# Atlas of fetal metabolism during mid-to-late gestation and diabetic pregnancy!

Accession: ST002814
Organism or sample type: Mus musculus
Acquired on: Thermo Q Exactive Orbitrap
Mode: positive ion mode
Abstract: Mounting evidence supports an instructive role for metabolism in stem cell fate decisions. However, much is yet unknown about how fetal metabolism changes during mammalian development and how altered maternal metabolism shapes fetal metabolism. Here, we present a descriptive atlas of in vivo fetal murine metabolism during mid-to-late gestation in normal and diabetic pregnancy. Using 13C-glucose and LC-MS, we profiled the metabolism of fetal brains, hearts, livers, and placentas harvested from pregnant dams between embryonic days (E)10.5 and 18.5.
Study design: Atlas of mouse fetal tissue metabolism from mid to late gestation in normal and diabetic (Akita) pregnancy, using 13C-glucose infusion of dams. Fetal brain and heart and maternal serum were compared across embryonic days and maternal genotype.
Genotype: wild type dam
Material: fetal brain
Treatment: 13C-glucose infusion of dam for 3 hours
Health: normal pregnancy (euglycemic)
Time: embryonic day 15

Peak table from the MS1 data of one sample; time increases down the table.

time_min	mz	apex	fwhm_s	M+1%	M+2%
14.77	128.0816	4.7e3	57	-	-
14.77	153.0905	4.5e3	71	-	-
14.83	434.8905	2.1e4	25	-	-
14.83	497.8858	9.6e3	21	-	-
14.83	417.8638	8.5e3	25	-	-
14.83	439.8461	6.4e3	21	-	-
14.83	174.1484	4.1e3	42	-	-
14.83	103.1231	3.7e3	53	-	-
14.89	212.0714	9.9e3	21	-	-
14.89	211.1688	3.9e3	28	-	-
14.95	621.3178	5.2e3	35	-	-
15.01	709.9321	5.8e3	39	-	-
15.01	274.2730	3.9e3	25	-	-
15.06	118.0904	4.3e3	88	-	-
15.06	218.9355	4.0e3	67	-	-
15.13	212.1750	7.3e4	25	-	-
15.13	193.0943	6.7e4	262	-	-
15.13	209.0683	4.2e4	248	9	-
15.13	141.0505	3.9e4	336	13	-
15.13	331.9430	6.4e3	193	-	-
15.13	169.0466	5.9e3	204	-	-
15.13	122.9697	4.9e3	39	-	-
15.13	136.9459	4.8e3	169	-	-
15.13	178.9025	4.6e3	74	-	-
15.13	353.2055	4.6e3	25	-	-
15.18	239.9633	7.8e3	269	-	-
15.18	382.1987	4.1e3	117	-	-
15.24	400.8841	6.9e3	207	-	-
15.24	213.0152	5.4e3	32	-	-
15.24	83.0608	5.4e3	92	-	-
15.24	183.0975	5.1e3	105	-	-
15.24	621.1916	4.9e3	25	-	-
15.24	379.8985	4.0e3	21	-	-
15.30	212.1779	6.4e4	32	-	-
15.36	121.9729	5.3e3	42	-	-
15.36	384.2195	5.2e3	137	-	-
15.36	169.0855	4.7e3	67	-	-
15.36	139.1114	4.5e3	22	-	-
15.36	161.9983	4.3e3	50	-	-
15.42	212.0597	6.2e4	25	8	-
15.42	432.8855	9.8e3	251	-	-
15.42	104.0592	7.2e3	133	-	-
15.42	136.0754	4.7e3	220	-	-
15.42	161.0916	4.4e3	53	-	-
15.48	212.0685	8.6e3	35	-	-
15.48	261.9451	5.4e3	95	-	-
15.48	312.9989	4.7e3	116	-	-
15.48	304.9357	4.4e3	193	-	-
15.48	143.0699	4.4e3	32	-	-
15.54	213.1228	4.9e3	81	-	-
15.54	313.9325	4.3e3	42	-	-
15.54	100.0245	4.3e3	49	-	-
15.54	187.9444	4.1e3	53	-	-
15.60	96.9575	1.1e4	336	-	-
15.60	197.0084	9.8e3	251	-	-
15.60	118.0723	7.8e3	286	-	-
15.60	447.3450	5.3e3	212	-	-
15.66	275.9771	8.1e3	217	-	-
15.66	427.9305	4.3e3	92	-	-
15.71	212.1301	4.8e4	21	-	-
15.71	212.1142	1.6e4	35	-	-
15.71	262.1232	5.3e3	126	-	-
15.71	220.1770	5.2e3	96	-	-
15.71	172.1094	4.6e3	38	-	-
15.71	100.0395	4.5e3	39	-	-
15.71	200.2006	4.2e3	25	-	-
15.77	454.8676	7.7e3	245	-	-
15.83	198.0004	3.7e4	269	-	-
15.83	280.9827	9.8e3	261	-	-
15.83	545.9970	8.1e3	204	-	-
15.83	247.9819	8.0e3	206	-	-
15.83	541.0413	5.7e3	126	-	-
15.83	355.9440	4.8e3	151	-	-
15.83	353.2057	3.8e3	31	-	-
15.89	212.1263	5.7e4	31	-	-
15.89	290.0335	1.0e4	288	-	-
15.89	171.1717	7.2e3	165	-	-
15.89	120.1018	4.6e3	81	-	-
15.89	268.1029	4.2e3	163	-	-
15.95	212.0143	6.0e4	38	-	-
15.95	347.9800	6.2e3	147	-	-
15.95	215.1630	5.8e3	237	-	-
15.95	179.0100	5.2e3	245	-	-
16.01	212.1780	5.1e4	14	9	-
16.06	212.1754	7.1e4	70	7	-
16.06	167.1062	5.4e3	124	-	-
16.06	394.1875	4.2e3	35	-	-
16.12	139.1114	4.5e3	76	-	-
16.12	367.9101	4.5e3	24	-	-
16.12	216.1589	4.5e3	136	-	-
16.18	346.9806	3.6e4	210	-	-
16.18	375.9358	2.4e4	269	-	-
16.18	277.9565	1.2e4	218	-	-
16.18	452.8791	1.2e4	218	-	-
16.18	153.1269	5.1e3	80	-	-
16.18	199.0139	4.5e3	122	-	-
16.18	203.9931	4.4e3	45	-	-
16.18	213.1228	4.3e3	45	-	-
16.18	172.1691	4.2e3	66	-	-
16.18	462.1446	4.1e3	45	-	-
